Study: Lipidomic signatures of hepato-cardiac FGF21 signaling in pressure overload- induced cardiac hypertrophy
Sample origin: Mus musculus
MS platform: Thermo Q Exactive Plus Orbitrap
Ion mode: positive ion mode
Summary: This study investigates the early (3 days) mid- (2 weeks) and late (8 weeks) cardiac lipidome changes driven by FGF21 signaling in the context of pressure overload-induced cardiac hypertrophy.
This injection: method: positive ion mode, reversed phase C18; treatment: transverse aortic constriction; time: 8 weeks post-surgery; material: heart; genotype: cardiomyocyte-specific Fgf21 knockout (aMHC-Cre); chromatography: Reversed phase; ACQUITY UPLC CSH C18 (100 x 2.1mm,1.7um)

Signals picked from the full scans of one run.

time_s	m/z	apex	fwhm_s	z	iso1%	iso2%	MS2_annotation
473	770.607	3.0e6	12	1	48	-
473	235.192	1.9e6	25	-	-	-
475	292.249	8.5e6	31	-	-	-
475	181.134	7.2e6	33	-	-	-	C10H17N2O+
475	276.207	3.2e6	31	-	-	-
475	213.160	2.1e6	33	-	-	-
475	237.196	1.9e6	31	-	-	-
475	272.222	1.5e6	31	-	-	-
477	776.559	7.6e6	11	1	51	13
477	237.179	2.8e6	33	-	-	-
477	1494.149	1.8e6	13	1	91	38
477	277.239	1.4e6	31	-	-	-
479	221.176	1.7e6	31	-	-	-	C12H21N4+
481	700.529	1.6e7	10	1	42	8
483	757.626	2.5e7	13	1	36	8	SM 38:2;O2, C43H85N2O6P [M+H]+
483	782.568	2.8e6	17	1	50	-	C42H82NNaO8P+
483	1460.107	1.4e6	8	1	83	-
485	760.583	7.0e8	15	1	44	11
485	730.540	1.8e6	10	1	52	-	C40H77NO8P+
485	820.587	1.5e6	12	-	-	-	C47H83NO8P+
487	752.562	3.4e6	12	1	42	-
489	762.545	1.4e7	10	1	53	14
489	783.638	1.4e6	12	1	48	-	SM 40:3;O2, C45H87N2O6P [M+H]+
493	726.544	4.5e6	16	1	46	15
497	810.599	1.3e9	14	1	50	14	PC 38:4, C46H84NO8P [M+H]+
499	792.555	1.2e9	12	1	48	12	PE 40:6, C45H78NO8P [M+H]+
499	651.536	1.2e7	12	1	42	12
499	907.654	9.5e6	14	1	56	16
499	907.632	1.4e6	12	1	41	-
503	836.615	2.0e8	12	1	51	14
503	818.569	9.6e6	8	1	49	-	C47H81NO8P+
503	235.192	1.6e6	8	-	-	-
507	750.545	7.6e6	15	1	47	-
507	848.617	7.0e6	14	1	51	18	C49H87NO8P+
507	692.524	1.7e6	10	-	-	-	PE 32:0, C37H74NO8P [M+H]+
509	264.218	1.8e6	14	-	-	-
511	235.192	2.3e6	15	-	-	-
512	605.551	2.3e6	15	1	40	-	C39H73O4+
514	733.623	2.3e6	11	1	45	-	SM 36:0;O2, C41H85N2O6P [M+H]+
516	794.608	1.6e6	11	1	55	-
518	786.599	5.6e8	13	1	43	12	PC 36:2, C44H84NO8P [M+H]+
518	818.607	3.4e7	11	1	51	14	PC O-40:7, C48H84NO7P [M+H]+
520	718.540	7.9e6	15	1	43	10	PE 34:1, C39H76NO8P [M+H]+
522	808.583	2.4e6	15	1	48	-
526	850.609	3.5e6	8	1	76	-
528	778.555	8.1e7	11	1	53	13
528	663.455	4.1e7	11	1	46	10
528	722.529	2.1e7	10	1	48	13
528	790.555	6.5e6	11	1	53	-
528	680.482	4.1e6	11	1	47	-
528	804.570	4.1e6	11	1	58	-
528	791.586	2.8e6	11	1	55	-
528	863.607	2.2e6	11	1	50	-
528	836.597	2.1e6	10	1	63	-
528	853.603	2.1e6	11	1	65	-
528	738.544	1.8e6	11	1	43	-
528	818.588	1.8e6	10	-	-	-
528	808.565	1.7e6	8	-	-	-
528	867.618	1.7e6	11	1	65	-
528	864.628	1.6e6	10	1	61	-
528	877.623	1.4e6	8	-	-	-
533	768.555	3.5e8	11	1	49	12
533	848.618	4.7e7	11	1	54	14	C49H87NO8P+
533	627.536	5.5e6	11	1	40	-
535	745.624	2.4e7	11	1	45	11	SM 37:1;O2, C42H85N2O6P [M+H]+
535	883.655	8.5e6	13	1	53	17
535	264.218	2.2e6	27	-	-	-
537	718.576	8.1e6	13	1	39	9	PC O-32:1, C40H80NO7P [M+H]+
537	790.537	1.5e6	17	1	43	-
539	794.571	3.7e7	11	1	51	13	PE 40:5, C45H80NO8P [M+H]+
539	235.192	2.5e6	44	-	-	-
541	806.571	4.1e6	19	1	50	-	C46H81NO8P+
543	748.587	3.6e6	17	1	44	-	PC 33:0, C41H82NO8P [M+H]+
547	634.542	3.3e6	9	-	-	-
549	820.623	5.8e6	19	1	54	15	PC O-40:6, C48H86NO7P [M+H]+
549	824.618	1.6e6	21	1	54	-
552	862.633	5.1e6	11	1	57	13	PC 42:6, C50H88NO8P [M+H]+
554	744.591	1.8e7	13	1	45	10
554	859.655	2.4e6	11	1	43	-
556	744.556	7.6e7	12	1	44	10
556	836.618	6.2e7	13	1	50	14
556	774.603	9.4e6	19	1	44	-
558	771.640	5.3e6	14	1	49	-	SM 39:2;O2, C44H87N2O6P [M+H]+
558	184.074	3.9e6	17	-	-	-
560	776.559	3.5e8	13	1	50	13
560	812.618	5.4e7	13	1	49	13	PC 38:3, C46H86NO8P [M+H]+
560	752.560	5.0e6	12	1	43	-
560	294.315	2.1e6	12	-	-	-
560	385.274	1.8e6	12	-	-	-
562	720.592	8.8e6	13	1	44	11	PC O-32:0, C40H82NO7P [M+H]+
562	794.607	5.6e6	15	1	46	-	PC O-38:5, C46H84NO7P [M+H]+
562	891.660	4.2e6	13	1	59	16
562	635.541	2.0e6	13	1	48	-
562	392.293	1.7e6	10	-	-	-
564	782.571	2.3e6	11	1	43	-
564	264.218	2.1e6	27	-	-	-
566	802.576	7.1e6	11	1	54	14	C47H81NO7P+
566	534.525	3.1e6	9	1	37	-	Cer 35:1;O2, C35H69NO3 [M+H-H2O]+
566	552.536	2.0e6	9	-	-	-	Cer 35:1;O2, C35H69NO3 [M+H]+
568	798.542	1.6e6	27	1	49	-
569	806.571	1.4e7	11	1	49	14
573	824.618	6.5e6	17	1	49	14	C47H87NO8P+
573	746.607	4.7e6	22	1	46	14
579	235.192	2.6e6	34	-	-	-
588	778.577	7.4e6	11	1	45	14
594	794.571	3.2e7	11	1	50	13
594	770.607	1.5e6	19	1	39	-
598	770.571	7.0e6	11	1	46	13	C43H81NO8P+
598	702.545	4.9e6	13	1	40	-
600	800.618	4.1e6	17	1	47	12	C45H87NO8P+
603	264.218	2.1e6	47	-	-	-
603	774.542	1.5e6	11	1	50	-
605	752.561	4.0e7	11	1	46	12
605	867.660	1.8e6	11	1	57	-
609	838.634	9.4e6	15	1	49	13
611	862.634	7.3e6	15	1	53	13	PC 42:6, C50H88NO8P [M+H]+
613	759.639	8.1e7	15	1	47	11	SM 38:1;O2, C43H87N2O6P [M+H]+
613	778.576	2.0e7	15	1	49	13
613	235.192	2.5e6	34	-	-	-
613	782.571	2.1e6	13	1	51	-
613	785.654	1.7e6	15	1	50	-	SM 40:2;O2, C45H89N2O6P [M+H]+
617	781.621	2.0e6	17	1	46	-
618	772.623	1.9e6	19	1	46	-
624	762.602	3.1e7	17	1	44	11	PC 34:0, C42H84NO8P [M+H]+
635	728.560	1.9e7	13	1	45	11
635	754.576	2.2e6	13	1	51	-
637	811.670	1.5e7	13	1	50	13
639	184.074	5.4e6	19	-	-	-
641	788.617	1.9e8	17	1	47	12	PC 36:1, C44H86NO8P [M+H]+
641	785.655	2.4e7	13	1	46	12	SM 40:2;O2, C45H89N2O6P [M+H]+
641	264.218	2.2e6	17	-	-	-
643	790.577	2.0e6	13	1	56	-	C46H81NO7P+
643	780.592	1.8e6	13	1	50	-
645	810.600	2.8e6	34	-	-	-
647	796.586	4.0e6	13	1	48	-	C45H83NO8P+
647	235.192	2.7e6	22	-	-	-
652	820.587	2.6e6	11	1	51	-
658	838.634	1.6e6	17	1	56	-
660	235.192	2.5e6	11	-	-	-
664	720.555	2.0e6	15	1	40	-	C39H79NO8P+
667	814.634	8.0e6	19	1	48	13	PC 38:2, C46H88NO8P [M+H]+
673	778.576	1.7e6	17	1	50	-
679	264.218	2.1e6	21	-	-	-
686	746.571	7.6e6	17	1	41	13
686	235.192	2.5e6	56	-	-	-
697	177.124	1.6e6	203	-	-	-
703	799.670	1.6e6	17	1	48	-	SM 41:2;O2, C46H91N2O6P [M+H]+
707	773.655	1.2e7	17	1	46	12	SM 39:1;O2, C44H89N2O6P [M+H]+
709	264.218	2.1e6	21	-	-	-
729	264.218	2.0e6	37	-	-	-
735	830.607	2.2e6	15	1	61	-	C49H85NO7P+
735	780.592	2.0e6	15	1	50	-
737	804.592	2.9e7	15	1	51	13	C47H83NO7P+
737	802.634	1.5e6	28	-	-	-
738	799.670	5.0e6	19	1	46	14	SM 41:2;O2, C46H91N2O6P [M+H]+
738	826.574	1.7e6	17	1	52	-
744	235.192	2.7e6	30	-	-	-
761	177.124	1.6e6	62	-	-	-
765	264.218	2.2e6	19	-	-	-
783	730.576	2.1e6	11	1	43	-
783	174.149	1.5e6	592	-	-	-
787	813.686	1.1e8	7	1	52	13	SM 42:2;O2, C47H93N2O6P [M+H]+
787	780.592	1.1e7	7	1	51	-
787	835.668	1.5e6	7	-	-	-
789	184.074	9.5e6	9	-	-	-
789	806.608	3.0e6	7	1	52	-
791	787.670	1.7e8	8	1	49	13
791	809.652	1.7e6	9	-	-	-
793	790.634	5.8e6	9	1	50	-	PC 36:0, C44H88NO8P [M+H]+
793	368.425	5.6e6	35	1	26	-	C25H54N+
793	701.620	2.2e6	19	1	50	-
793	681.652	2.1e6	15	1	45	-
793	816.720	1.9e6	17	1	48	-
795	816.649	1.5e7	9	1	54	-	PC 38:1, C46H90NO8P [M+H]+
795	756.592	9.4e6	6	-	-	-
798	221.176	2.6e6	307	-	-	-	C12H21N4+
807	698.256	2.1e6	9	1	52	-
809	827.702	1.8e6	6	-	-	-
811	801.686	7.1e7	7	1	50	13
811	184.074	2.1e6	9	-	-	-
811	823.668	2.1e6	7	-	-	-
828	235.192	3.2e6	80	-	-	-	C13H23N4+
828	264.218	2.9e6	79	-	-	-
829	815.702	5.6e7	7	1	50	13	SM 42:1;O2, C47H95N2O6P [M+H]+
833	778.555	3.8e6	51	1	49	-
833	177.124	2.1e6	51	-	-	-
837	772.275	3.8e6	7	1	73	50
846	829.717	1.7e6	9	-	-	-
853	235.192	4.0e6	25	-	-	-
860	846.294	3.8e6	11	1	75	65
860	177.124	2.2e6	51	-	-	-
875	252.218	4.5e6	490	-	-	-
875	179.137	1.6e6	345	-	-	-
876	812.656	2.7e8	5	1	57	17
876	795.630	2.5e8	5	-	-	-
876	854.703	9.6e7	5	1	60	-
876	235.192	5.4e6	27	1	15	-
876	221.176	5.0e6	98	-	-	-	C12H21N4+
876	304.250	3.9e6	312	-	-	-
882	647.505	3.6e6	7	1	45	-
